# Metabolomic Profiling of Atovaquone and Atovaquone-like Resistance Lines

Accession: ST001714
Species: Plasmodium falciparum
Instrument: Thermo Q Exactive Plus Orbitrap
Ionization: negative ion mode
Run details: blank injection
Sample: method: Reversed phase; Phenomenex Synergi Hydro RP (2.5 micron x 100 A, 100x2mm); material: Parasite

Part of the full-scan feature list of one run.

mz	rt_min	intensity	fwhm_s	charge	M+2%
551.060	17.20	1.1e6	5	1	70
357.030	17.20	6.6e5	6	1	34
274.203	17.24	1.7e6	11	-	-
270.244	17.27	3.9e6	8	1	1
401.339	17.27	1.3e6	10	1	3
284.187	17.31	4.7e5	8	1	-
253.156	17.38	1.6e6	7	1	-
469.292	17.39	3.1e6	6	1	4
308.148	17.39	3.1e6	12	-	-
436.319	17.39	1.6e6	8	1	3
441.334	17.39	1.0e6	8	1	4
566.454	17.39	7.7e5	9	1	5
718.397	17.42	7.7e5	5	1	9
309.151	17.42	4.7e5	12	-	-
453.297	17.43	4.7e7	6	1	4
475.279	17.43	1.2e7	6	1	4
300.255	17.43	5.9e6	12	1	2
455.312	17.43	1.3e6	9	1	-
724.414	17.43	8.9e5	6	1	9
527.407	17.43	7.9e5	7	1	6
288.163	17.43	7.5e5	9	1	57
471.308	17.43	5.5e5	9	1	5
322.133	17.43	4.1e5	10	1	-
386.255	17.44	5.5e5	13	1	-
385.271	17.45	8.9e5	11	1	-
423.287	17.45	7.0e5	7	1	4
439.318	17.45	5.1e5	9	1	-
471.344	17.45	4.4e5	9	1	4
332.170	17.48	2.2e6	17	1	2
331.173	17.48	1.1e6	17	1	26
272.187	17.48	6.2e5	14	1	-
507.344	17.51	7.1e5	7	1	4
340.213	17.54	1.1e6	10	1	2
499.303	17.55	5.8e5	7	1	4
301.213	17.60	4.2e5	16	1	-
270.135	17.61	6.4e5	6	1	-
282.208	17.64	3.0e6	7	1	1
401.339	17.64	1.5e6	10	1	2
342.229	17.64	1.2e6	7	1	-
509.360	17.64	1.0e6	7	1	5
359.256	17.64	4.4e5	20	1	-
298.203	17.73	1.8e6	7	1	2
343.260	17.73	1.3e6	11	1	-
406.279	17.73	1.2e6	6	1	2
353.281	17.73	1.0e6	11	1	-
405.283	17.73	5.7e5	6	1	39
300.254	17.74	2.0e7	7	1	1
266.176	17.76	8.8e5	7	1	-
284.259	17.77	4.2e7	8	1	1
569.526	17.77	1.4e6	6	1	6
390.284	17.77	1.3e6	9	1	-
345.281	17.77	1.1e6	8	-	-
289.213	17.77	8.1e5	9	1	-
389.288	17.77	6.1e5	9	1	35
511.412	17.77	4.8e5	8	1	-
348.164	17.77	4.4e5	8	1	-
514.459	17.77	4.2e5	6	1	-
346.277	17.78	4.6e6	8	1	9
366.263	17.78	1.4e6	9	1	-
443.386	17.78	6.7e5	8	1	-
543.438	17.79	5.0e5	6	1	-
485.324	17.80	6.6e5	5	1	-
527.443	17.80	5.5e5	5	1	6
513.427	17.84	2.2e6	5	1	5
428.313	17.84	1.1e6	7	1	4
471.344	17.84	4.7e5	5	1	-
288.181	17.86	7.0e6	6	1	1
272.187	17.86	5.6e5	10	1	-
274.166	17.86	4.3e5	6	1	-
340.213	17.87	2.2e6	6	1	2
316.213	17.87	5.3e5	6	1	-
455.312	17.90	2.8e6	6	1	3
507.344	17.90	9.5e5	6	1	4
469.328	17.91	1.9e6	6	1	3
450.298	17.91	9.7e5	7	1	3
469.292	17.91	4.3e5	9	1	-
434.303	17.93	4.6e5	7	1	-
308.148	17.94	2.1e6	12	1	-
386.255	17.94	4.5e5	15	1	-
453.297	17.95	6.4e7	6	1	4
475.279	17.95	1.3e7	7	1	4
724.414	17.95	1.6e6	7	1	9
525.355	17.96	5.2e5	13	1	-
457.328	17.96	5.0e5	9	1	-
258.171	17.97	2.0e6	7	1	-
468.308	17.97	7.4e5	6	1	5
443.314	18.00	1.2e6	8	1	4
258.135	18.00	9.3e5	6	1	-
471.308	18.00	7.0e5	7	1	4
485.323	18.00	5.8e5	7	1	-
285.263	18.02	2.3e6	8	-	-
332.170	18.02	1.8e6	16	1	-
346.277	18.02	1.0e6	8	1	5
331.173	18.05	9.0e5	16	1	-
264.197	18.05	8.9e5	8	1	-
274.203	18.07	1.9e6	7	1	-
441.334	18.09	1.2e6	6	1	3
302.197	18.09	7.6e5	9	1	-
467.313	18.12	1.3e6	5	1	-
346.186	18.12	5.8e5	5	1	-
